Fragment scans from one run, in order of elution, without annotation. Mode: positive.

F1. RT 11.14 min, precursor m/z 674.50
```text
204.086 | 4
221.079 | 3
341.017 | 3
355.065 | 4
412.283 | 4
429.086 | 6
430.085 | 4
466.306 | 3
488.275 | 21
489.274 | 5
490.274 | 4
510.253 | 5
642.362 | 3
644.156 | 4
650.243 | 4
650.336 | 5
651.365 | 4
652.317 | 5
653.307 | 6
657.332 | 9
658.363 | 5
659.375 | 8
663.310 | 8
663.881 | 4
664.309 | 100
665.315 | 51
666.305 | 24
667.309 | 8
668.336 | 6
669.302 | 4
670.311 | 4
670.359 | 4
671.296 | 5
```

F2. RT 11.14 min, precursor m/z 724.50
```text
526.238 | 20
609.126 | 14
686.299 | 13
687.209 | 16
701.367 | 22
702.264 | 100
703.260 | 18
704.102 | 20
704.261 | 19
704.375 | 18
705.314 | 13
706.138 | 16
706.390 | 28
707.319 | 18
708.416 | 40
709.292 | 33
709.372 | 23
711.301 | 38
713.336 | 23
713.398 | 39
714.328 | 14
715.361 | 13
716.286 | 24
717.379 | 33
718.057 | 15
719.216 | 16
719.381 | 34
720.239 | 20
722.427 | 13
722.477 | 13
```

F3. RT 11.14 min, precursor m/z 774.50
```text
281.047 | 35
414.307 | 42
724.255 | 51
752.262 | 74
752.448 | 36
753.372 | 73
754.313 | 46
755.378 | 53
756.237 | 40
757.174 | 36
757.326 | 50
757.383 | 73
757.879 | 42
758.234 | 100
758.400 | 35
759.227 | 83
760.227 | 56
760.361 | 48
762.250 | 42
763.279 | 44
764.474 | 69
765.458 | 58
766.403 | 69
767.258 | 31
767.385 | 31
768.334 | 46
768.444 | 46
769.328 | 65
769.435 | 39
770.413 | 33
772.379 | 50
```

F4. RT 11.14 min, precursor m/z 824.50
```text
628.165 | 33
666.090 | 37
801.374 | 78
802.061 | 37
802.209 | 37
803.292 | 41
803.362 | 33
805.151 | 49
805.395 | 47
806.878 | 39
808.224 | 53
808.498 | 64
809.147 | 31
809.340 | 56
811.372 | 77
812.418 | 70
813.336 | 83
814.359 | 35
814.435 | 33
815.367 | 31
815.427 | 46
817.345 | 31
817.454 | 100
818.042 | 31
818.329 | 33
818.460 | 56
819.398 | 52
820.328 | 33
821.467 | 33
822.305 | 48
822.458 | 37
822.928 | 31
```

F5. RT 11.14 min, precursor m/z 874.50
```text
414.296 | 29
577.514 | 29
843.428 | 23
846.355 | 26
851.408 | 26
852.508 | 100
853.357 | 25
853.408 | 28
853.512 | 65
855.401 | 40
855.469 | 46
855.961 | 26
856.253 | 35
856.682 | 26
857.360 | 29
858.016 | 26
858.129 | 29
858.361 | 29
858.458 | 38
859.354 | 35
859.445 | 26
860.752 | 24
861.422 | 25
862.471 | 59
863.317 | 41
864.978 | 26
868.497 | 37
869.341 | 27
869.499 | 33
870.414 | 24
870.524 | 24
871.362 | 50
```

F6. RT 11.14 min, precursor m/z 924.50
```text
414.302 | 46
415.303 | 33
466.313 | 32
472.310 | 31
900.642 | 50
901.452 | 100
902.338 | 36
903.460 | 84
904.474 | 34
905.365 | 34
905.463 | 59
906.453 | 79
907.353 | 32
908.435 | 32
908.497 | 32
908.578 | 45
909.096 | 36
910.487 | 43
911.291 | 45
911.548 | 54
912.385 | 77
913.426 | 94
914.482 | 41
915.414 | 43
915.498 | 52
917.010 | 32
917.500 | 85
918.348 | 41
919.417 | 52
920.278 | 36
920.409 | 49
921.493 | 45
921.977 | 32
```

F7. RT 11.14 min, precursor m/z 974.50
```text
414.298 | 42
415.295 | 27
432.313 | 22
504.269 | 28
899.642 | 100
900.643 | 61
901.656 | 29
951.132 | 25
952.115 | 25
953.464 | 38
953.919 | 24
956.606 | 32
957.455 | 36
958.419 | 25
958.597 | 22
959.511 | 28
959.599 | 46
961.448 | 32
961.562 | 25
962.498 | 25
962.923 | 28
963.399 | 32
964.459 | 28
965.410 | 27
965.544 | 54
966.524 | 22
967.385 | 35
968.005 | 38
969.358 | 22
971.395 | 46
971.607 | 46
971.935 | 22
974.488 | 65
```

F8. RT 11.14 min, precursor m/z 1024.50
```text
483.226 | 20
488.280 | 23
995.618 | 37
1001.529 | 69
1002.483 | 62
1003.443 | 28
1003.498 | 100
1004.936 | 24
1005.552 | 45
1006.181 | 23
1007.464 | 41
1007.554 | 23
1008.011 | 26
1008.562 | 26
1010.487 | 28
1010.540 | 26
1011.453 | 34
1013.421 | 72
1013.874 | 23
1014.501 | 29
1015.534 | 23
1015.746 | 41
1016.952 | 23
1017.449 | 23
1017.550 | 31
1017.651 | 24
1018.502 | 24
1019.516 | 46
1019.945 | 25
1021.423 | 29
1021.522 | 82
1021.573 | 28
1021.933 | 32
1022.493 | 36
1022.546 | 34
```

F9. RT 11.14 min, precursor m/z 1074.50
```text
414.297 | 58
450.323 | 41
626.356 | 49
899.643 | 53
900.648 | 34
901.641 | 27
979.584 | 70
980.605 | 36
1051.491 | 50
1051.724 | 41
1052.509 | 50
1053.575 | 45
1054.638 | 48
1055.499 | 70
1056.585 | 43
1058.592 | 49
1059.517 | 68
1060.664 | 39
1062.413 | 41
1063.078 | 33
1063.545 | 29
1063.758 | 50
1064.375 | 58
1065.563 | 83
1066.553 | 79
1068.577 | 29
1068.712 | 100
1070.829 | 33
1071.402 | 69
1071.603 | 29
1072.143 | 33
```

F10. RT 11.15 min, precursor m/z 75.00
```text
50.013 | 2
51.024 | 2
53.002 | 18
53.038 | 5
55.054 | 2
56.053 | 4
58.064 | 7
59.049 | 100
60.050 | 8
60.081 | 3
61.034 | 12
65.038 | 4
69.045 | 13
70.062 | 5
72.082 | 2
```

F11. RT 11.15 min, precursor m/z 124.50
```text
53.039 | 6
55.052 | 17
57.068 | 10
58.066 | 43
59.050 | 35
59.071 | 13
61.039 | 11
65.039 | 30
67.053 | 10
69.069 | 7
70.063 | 8
72.079 | 10
73.064 | 11
77.037 | 14
79.054 | 10
80.054 | 6
81.067 | 5
83.048 | 6
84.046 | 6
91.053 | 5
93.038 | 6
93.062 | 14
97.066 | 7
106.066 | 16
107.065 | 11
108.079 | 10
109.008 | 6
109.072 | 8
111.078 | 6
113.052 | 7
114.090 | 6
116.069 | 14
118.086 | 100
119.084 | 11
121.027 | 26
122.094 | 20
```

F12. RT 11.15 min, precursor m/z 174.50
```text
55.055 | 14
67.054 | 9
70.065 | 17
73.064 | 24
79.054 | 12
81.070 | 16
83.050 | 10
84.960 | 15
91.055 | 16
93.071 | 23
95.087 | 10
103.052 | 15
105.070 | 22
107.085 | 19
109.068 | 9
117.064 | 11
120.081 | 13
121.032 | 13
125.096 | 9
128.056 | 11
130.065 | 100
131.071 | 13
134.091 | 12
135.046 | 23
135.105 | 13
141.957 | 9
142.078 | 14
143.076 | 12
144.073 | 12
149.026 | 53
158.100 | 15
159.075 | 16
162.114 | 20
163.045 | 11
163.116 | 22
172.078 | 17
```

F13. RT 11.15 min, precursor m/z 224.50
```text
57.070 | 15
69.071 | 20
73.065 | 27
93.070 | 20
119.087 | 25
129.071 | 20
133.101 | 20
145.102 | 21
149.024 | 100
149.128 | 14
158.027 | 15
159.067 | 44
161.098 | 16
165.055 | 24
167.087 | 17
169.120 | 15
177.056 | 28
177.129 | 14
181.073 | 14
194.155 | 39
195.146 | 24
199.076 | 16
201.058 | 17
203.061 | 31
205.160 | 97
206.166 | 14
207.171 | 22
208.133 | 22
211.169 | 16
212.166 | 54
213.151 | 17
214.086 | 15
215.158 | 18
217.111 | 25
219.174 | 23
220.183 | 47
```

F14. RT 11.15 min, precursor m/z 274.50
```text
57.070 | 4
85.027 | 11
107.085 | 2
119.084 | 2
121.027 | 6
133.090 | 3
149.022 | 100
150.026 | 10
161.097 | 3
175.112 | 2
201.047 | 4
205.087 | 5
229.143 | 3
239.134 | 3
```

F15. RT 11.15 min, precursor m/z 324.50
```text
85.026 | 29
112.893 | 16
131.077 | 14
133.094 | 15
177.108 | 14
209.120 | 14
215.116 | 51
216.114 | 18
226.111 | 14
227.122 | 18
251.130 | 16
253.139 | 20
269.131 | 16
275.199 | 16
277.207 | 13
283.109 | 17
285.131 | 17
287.139 | 17
297.136 | 13
301.125 | 34
302.175 | 20
303.142 | 20
308.221 | 28
309.208 | 17
310.201 | 100
311.204 | 30
312.218 | 28
313.157 | 36
315.136 | 82
316.130 | 23
317.115 | 19
319.118 | 16
319.246 | 18
321.124 | 15
321.256 | 18
322.196 | 17
```

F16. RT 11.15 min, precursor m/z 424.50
```text
76.039 | 5
119.086 | 3
121.102 | 4
133.101 | 4
135.116 | 4
145.102 | 3
147.118 | 5
149.133 | 4
157.102 | 3
158.082 | 7
159.117 | 4
161.132 | 5
175.149 | 5
177.130 | 4
185.129 | 4
189.165 | 3
199.148 | 4
201.165 | 6
213.164 | 3
215.179 | 6
225.161 | 3
227.182 | 3
239.180 | 3
252.159 | 3
319.242 | 3
321.259 | 19
322.261 | 6
337.252 | 9
338.257 | 3
339.268 | 28
340.270 | 7
412.285 | 15
413.285 | 7
414.300 | 100
415.304 | 40
416.306 | 8
```

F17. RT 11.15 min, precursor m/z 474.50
```text
147.063 | 9
215.128 | 16
221.088 | 9
319.242 | 14
321.256 | 12
337.253 | 45
338.263 | 9
339.271 | 8
341.017 | 29
342.019 | 9
369.122 | 11
412.287 | 100
413.286 | 34
414.298 | 47
415.304 | 37
429.092 | 21
430.094 | 10
430.296 | 63
431.302 | 15
445.122 | 33
446.125 | 13
447.126 | 10
448.306 | 37
449.315 | 11
454.294 | 70
455.176 | 11
455.297 | 34
456.298 | 10
459.177 | 12
460.302 | 9
461.178 | 9
466.319 | 47
467.322 | 20
470.270 | 95
471.271 | 35
472.251 | 41
```

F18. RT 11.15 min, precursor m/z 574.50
```text
158.910 | 16
223.083 | 9
375.185 | 18
391.153 | 27
392.151 | 9
414.295 | 19
415.297 | 12
432.303 | 13
439.283 | 9
449.321 | 11
454.287 | 20
455.301 | 14
470.264 | 71
471.269 | 25
542.233 | 11
551.217 | 35
553.312 | 14
556.260 | 13
557.239 | 16
558.301 | 13
561.256 | 22
561.348 | 13
563.275 | 22
565.265 | 24
567.183 | 100
568.180 | 30
569.200 | 10
569.273 | 21
570.300 | 10
571.266 | 15
572.313 | 11
```

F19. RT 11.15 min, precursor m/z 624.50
```text
174.884 | 8
196.869 | 3
221.082 | 4
321.260 | 3
339.266 | 9
355.068 | 13
356.071 | 5
357.065 | 4
414.298 | 100
415.043 | 4
415.305 | 30
416.309 | 5
432.311 | 40
433.311 | 15
450.321 | 27
451.327 | 9
472.302 | 14
473.294 | 3
590.339 | 3
603.274 | 3
606.190 | 21
606.295 | 3
607.197 | 9
607.328 | 4
608.188 | 7
608.338 | 6
609.238 | 3
609.315 | 4
610.183 | 25
611.180 | 13
612.180 | 11
613.185 | 8
613.334 | 3
614.197 | 3
615.295 | 4
619.251 | 4
```

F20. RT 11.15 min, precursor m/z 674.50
```text
341.022 | 4
355.069 | 2
429.091 | 4
488.277 | 24
489.280 | 7
510.268 | 3
628.161 | 3
642.357 | 3
644.138 | 2
649.247 | 2
651.323 | 4
653.277 | 4
653.335 | 3
655.339 | 3
657.330 | 5
661.260 | 2
662.287 | 3
663.293 | 5
663.337 | 3
664.313 | 100
665.318 | 49
666.312 | 25
667.308 | 13
668.332 | 4
669.312 | 3
670.307 | 2
671.331 | 2
672.381 | 2
```

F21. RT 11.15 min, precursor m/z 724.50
```text
526.230 | 58
527.228 | 32
644.146 | 27
645.330 | 26
690.333 | 22
699.267 | 22
701.359 | 31
702.134 | 35
702.261 | 92
703.278 | 100
703.389 | 22
704.099 | 44
704.289 | 51
704.391 | 30
705.292 | 36
706.312 | 25
706.406 | 24
707.335 | 30
708.267 | 35
708.388 | 69
709.323 | 33
709.403 | 39
710.290 | 30
711.306 | 49
711.366 | 40
713.329 | 78
714.368 | 40
715.305 | 26
717.276 | 26
717.777 | 23
718.097 | 28
718.239 | 23
718.396 | 42
719.239 | 27
719.372 | 30
```

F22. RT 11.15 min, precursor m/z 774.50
```text
414.296 | 34
504.293 | 32
724.259 | 28
750.454 | 46
751.390 | 32
752.059 | 28
752.349 | 42
752.427 | 49
753.342 | 28
754.337 | 28
755.265 | 28
755.362 | 55
757.370 | 36
758.232 | 60
758.395 | 32
759.218 | 78
759.374 | 29
760.071 | 37
760.232 | 35
760.373 | 39
760.441 | 28
761.197 | 39
761.468 | 34
762.074 | 41
763.327 | 39
764.457 | 100
765.081 | 28
766.170 | 38
766.459 | 57
767.288 | 61
767.430 | 61
768.186 | 28
769.349 | 62
770.329 | 46
771.277 | 29
771.382 | 59
```

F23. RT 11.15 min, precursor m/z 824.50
```text
470.256 | 59
686.191 | 36
745.361 | 38
801.411 | 58
802.388 | 39
803.313 | 47
803.400 | 35
806.429 | 31
806.482 | 39
807.427 | 70
809.494 | 51
810.298 | 47
810.510 | 35
811.383 | 41
812.351 | 82
812.398 | 35
813.374 | 97
815.382 | 54
815.440 | 55
816.297 | 41
817.414 | 100
821.507 | 45
822.003 | 43
822.316 | 41
822.424 | 37
```

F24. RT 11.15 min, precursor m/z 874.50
```text
414.296 | 100
415.312 | 34
432.311 | 30
450.319 | 39
664.313 | 47
851.297 | 31
851.529 | 30
852.311 | 28
852.520 | 66
853.465 | 44
853.758 | 25
853.971 | 33
854.236 | 38
855.203 | 28
855.385 | 45
856.399 | 23
857.372 | 36
857.437 | 25
858.443 | 52
859.364 | 47
859.451 | 38
860.431 | 46
861.424 | 31
861.499 | 38
863.134 | 29
863.449 | 30
865.527 | 33
865.975 | 32
866.508 | 44
867.160 | 25
867.490 | 49
868.957 | 27
869.402 | 36
870.422 | 25
871.430 | 68
872.442 | 45
```

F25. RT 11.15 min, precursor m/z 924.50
```text
414.308 | 41
415.299 | 36
626.352 | 32
644.149 | 37
900.638 | 100
901.517 | 33
901.661 | 42
902.491 | 33
903.943 | 36
904.436 | 46
905.388 | 44
905.474 | 66
905.863 | 33
906.508 | 33
907.257 | 35
908.810 | 31
909.285 | 35
909.474 | 33
909.565 | 33
910.516 | 35
912.774 | 40
913.455 | 47
913.573 | 46
914.453 | 33
914.506 | 53
915.207 | 44
915.611 | 37
916.794 | 36
918.972 | 37
919.444 | 37
920.473 | 48
921.533 | 49
922.022 | 62
922.367 | 33
922.502 | 59
922.581 | 35
```

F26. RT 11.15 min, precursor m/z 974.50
```text
412.294 | 21
414.299 | 88
415.298 | 23
430.293 | 22
432.305 | 33
433.328 | 20
504.275 | 24
899.630 | 100
900.631 | 55
901.654 | 31
915.641 | 43
916.660 | 28
936.474 | 20
951.412 | 24
951.956 | 31
953.625 | 26
953.887 | 22
956.452 | 32
957.535 | 31
958.005 | 29
958.505 | 40
959.482 | 44
960.573 | 37
962.480 | 40
963.242 | 27
963.374 | 25
964.387 | 38
967.186 | 22
967.505 | 20
969.375 | 27
971.573 | 24
```

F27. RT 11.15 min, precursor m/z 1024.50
```text
470.263 | 23
568.227 | 23
915.597 | 32
995.610 | 40
996.854 | 27
1000.960 | 27
1001.496 | 23
1001.603 | 47
1001.839 | 23
1002.534 | 23
1002.619 | 27
1003.494 | 52
1004.503 | 50
1004.838 | 23
1005.590 | 33
1006.460 | 27
1007.508 | 44
1009.561 | 37
1011.896 | 44
1012.503 | 37
1012.654 | 32
1013.393 | 27
1013.598 | 47
1013.842 | 45
1014.297 | 41
1017.439 | 24
1017.501 | 58
1017.581 | 51
1019.469 | 39
1019.636 | 24
1020.112 | 49
1020.551 | 36
1020.910 | 54
1021.530 | 100
1022.533 | 43
```

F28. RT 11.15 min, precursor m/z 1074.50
```text
414.296 | 50
432.306 | 26
450.328 | 18
470.264 | 32
627.363 | 16
899.625 | 92
900.646 | 66
979.602 | 100
980.597 | 43
1017.536 | 24
1037.693 | 16
1039.987 | 16
1047.396 | 16
1051.479 | 30
1052.079 | 18
1053.261 | 16
1053.535 | 19
1054.062 | 21
1055.556 | 27
1056.047 | 21
1056.405 | 23
1056.530 | 32
1057.505 | 37
1059.541 | 29
1060.526 | 35
1061.551 | 21
1065.589 | 23
1066.044 | 18
1066.533 | 20
1067.577 | 16
1068.581 | 20
1070.023 | 20
1071.511 | 24
```

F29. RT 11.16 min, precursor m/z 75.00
```text
50.017 | 2
52.029 | 3
53.002 | 14
53.040 | 15
55.061 | 4
56.049 | 2
58.881 | 3
59.049 | 100
60.055 | 5
60.082 | 6
61.026 | 5
67.053 | 5
69.044 | 25
70.067 | 9
```

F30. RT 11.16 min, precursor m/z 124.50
```text
53.038 | 9
55.054 | 14
58.066 | 70
59.048 | 35
59.070 | 10
61.031 | 11
65.039 | 39
66.045 | 7
67.053 | 18
70.065 | 24
72.081 | 24
73.064 | 46
77.040 | 20
79.057 | 7
80.050 | 8
81.068 | 16
83.083 | 8
85.062 | 7
91.054 | 17
92.049 | 7
93.052 | 6
93.074 | 7
95.051 | 11
102.092 | 7
103.056 | 9
106.065 | 8
107.084 | 8
109.077 | 6
114.092 | 29
117.065 | 11
118.086 | 100
120.082 | 27
121.028 | 16
121.077 | 7
122.068 | 9
122.097 | 18
```

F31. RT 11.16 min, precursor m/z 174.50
```text
59.048 | 11
73.062 | 13
79.055 | 10
81.068 | 11
84.959 | 10
91.055 | 12
93.069 | 13
95.084 | 10
105.067 | 10
107.048 | 10
107.084 | 10
111.080 | 9
115.062 | 10
119.087 | 10
120.080 | 9
121.028 | 9
123.116 | 12
128.059 | 12
130.065 | 100
131.073 | 17
135.043 | 18
135.108 | 14
136.077 | 12
149.023 | 50
150.031 | 9
151.114 | 19
155.075 | 9
157.091 | 23
158.096 | 11
159.087 | 25
162.114 | 26
163.040 | 22
166.051 | 9
170.095 | 13
171.100 | 17
172.082 | 12
```

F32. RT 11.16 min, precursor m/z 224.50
```text
69.068 | 13
77.036 | 13
93.068 | 11
111.114 | 13
119.084 | 12
129.068 | 13
133.099 | 12
147.118 | 13
149.024 | 59
158.027 | 12
159.067 | 29
165.054 | 18
166.162 | 20
167.144 | 13
171.103 | 14
173.085 | 15
177.055 | 12
177.125 | 13
187.141 | 13
194.156 | 25
195.141 | 26
200.152 | 13
203.061 | 39
205.159 | 100
206.160 | 16
207.153 | 12
207.172 | 12
211.117 | 12
212.167 | 66
213.166 | 22
214.090 | 18
215.142 | 13
217.106 | 24
219.055 | 12
219.174 | 20
220.184 | 44
```

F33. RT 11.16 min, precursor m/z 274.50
```text
57.069 | 3
85.027 | 7
121.029 | 5
149.024 | 100
150.027 | 10
171.110 | 2
201.053 | 3
203.104 | 2
205.085 | 9
229.144 | 5
237.146 | 2
239.149 | 4
241.153 | 3
249.175 | 2
252.158 | 3
255.122 | 2
268.132 | 2
270.280 | 4
```

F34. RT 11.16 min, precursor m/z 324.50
```text
85.029 | 32
135.082 | 16
175.122 | 11
209.115 | 14
215.117 | 41
229.131 | 23
243.135 | 13
245.083 | 11
251.004 | 14
269.129 | 12
274.106 | 12
275.190 | 12
283.116 | 17
288.105 | 12
289.195 | 13
291.190 | 15
298.136 | 13
300.145 | 12
300.219 | 16
301.129 | 27
302.125 | 11
303.174 | 11
307.193 | 12
307.250 | 12
308.166 | 12
309.215 | 15
310.201 | 100
311.210 | 25
312.216 | 32
313.161 | 25
315.134 | 44
316.138 | 15
317.110 | 17
320.143 | 13
321.137 | 16
321.250 | 12
```

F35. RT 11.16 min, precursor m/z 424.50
```text
76.040 | 6
119.086 | 4
121.102 | 4
133.102 | 6
135.116 | 5
145.102 | 4
147.117 | 6
149.134 | 5
158.082 | 8
159.117 | 5
161.133 | 8
173.133 | 4
175.148 | 5
177.126 | 5
185.130 | 4
189.165 | 4
199.150 | 5
201.165 | 7
211.150 | 3
213.163 | 5
215.179 | 6
227.179 | 4
238.149 | 4
239.182 | 5
241.199 | 4
252.158 | 4
321.259 | 21
322.262 | 7
337.254 | 6
339.269 | 29
340.274 | 9
412.284 | 12
413.291 | 5
414.300 | 100
415.305 | 39
416.308 | 9
```

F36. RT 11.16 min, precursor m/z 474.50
```text
147.065 | 8
209.133 | 7
215.128 | 8
221.083 | 9
319.239 | 25
320.245 | 8
337.251 | 45
338.256 | 8
341.015 | 27
342.016 | 11
343.012 | 7
412.286 | 100
413.285 | 33
414.299 | 44
415.303 | 53
416.303 | 11
429.089 | 20
430.092 | 9
430.294 | 62
431.297 | 26
432.305 | 10
445.118 | 28
446.118 | 12
447.117 | 7
448.304 | 35
450.315 | 8
453.220 | 9
454.293 | 67
455.298 | 17
457.199 | 8
459.172 | 7
466.313 | 56
467.318 | 18
470.267 | 66
471.268 | 22
472.253 | 20
```

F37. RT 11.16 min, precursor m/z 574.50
```text
158.915 | 10
375.185 | 14
391.154 | 10
414.298 | 47
415.302 | 24
432.311 | 12
449.339 | 25
450.341 | 9
452.248 | 7
454.294 | 35
455.296 | 12
470.267 | 100
471.267 | 36
472.267 | 10
526.278 | 6
547.302 | 19
548.315 | 7
551.222 | 23
552.252 | 7
553.267 | 7
554.270 | 8
555.284 | 9
556.243 | 7
561.232 | 14
562.216 | 8
562.292 | 8
565.239 | 11
566.205 | 7
567.190 | 30
567.283 | 10
568.182 | 7
568.300 | 7
569.218 | 6
569.320 | 7
572.332 | 7
572.987 | 6
```

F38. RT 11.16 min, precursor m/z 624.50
```text
158.082 | 3
174.886 | 7
196.870 | 3
221.086 | 5
321.261 | 7
339.268 | 10
355.070 | 13
355.266 | 5
356.072 | 3
373.274 | 4
414.302 | 100
415.303 | 33
416.304 | 7
432.310 | 44
433.312 | 15
450.322 | 29
451.324 | 9
472.305 | 9
473.309 | 4
590.338 | 3
605.285 | 3
606.187 | 24
607.194 | 10
607.311 | 6
608.195 | 7
608.342 | 8
609.341 | 6
610.181 | 16
611.187 | 11
611.297 | 3
612.180 | 13
613.190 | 6
613.322 | 3
615.284 | 4
619.283 | 3
621.296 | 5
```

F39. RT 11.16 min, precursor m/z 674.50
```text
341.017 | 3
429.085 | 4
443.152 | 2
466.309 | 2
488.279 | 23
489.284 | 8
490.295 | 3
643.362 | 3
644.155 | 3
650.153 | 2
650.336 | 3
651.311 | 8
652.403 | 4
653.302 | 3
653.383 | 4
654.323 | 7
655.343 | 3
656.359 | 3
657.214 | 4
657.317 | 8
658.349 | 4
659.303 | 2
661.253 | 3
662.271 | 3
663.303 | 8
664.311 | 100
665.319 | 47
666.316 | 21
667.313 | 10
668.280 | 3
669.319 | 5
670.336 | 3
```

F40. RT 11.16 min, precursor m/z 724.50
```text
526.233 | 39
644.156 | 30
687.203 | 43
701.316 | 32
701.394 | 25
702.114 | 42
702.265 | 100
703.256 | 61
704.109 | 34
704.267 | 38
705.142 | 39
705.329 | 27
706.397 | 37
707.339 | 63
708.317 | 48
708.408 | 71
709.289 | 32
709.356 | 35
711.279 | 52
711.346 | 25
712.338 | 25
713.320 | 58
714.367 | 26
715.265 | 35
717.368 | 28
718.297 | 35
718.385 | 51
719.228 | 35
721.219 | 27
721.366 | 29
```

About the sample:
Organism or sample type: Homo sapiens
Acquired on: TripleTOF 5600+
Clinical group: NASH with hepatocellular carcinoma
Material: serum
Method: SWATH positive mode
Dataset: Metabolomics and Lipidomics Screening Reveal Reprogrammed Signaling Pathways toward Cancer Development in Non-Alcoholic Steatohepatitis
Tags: NASH, HCC, Cancer, Metabolomics
Accession: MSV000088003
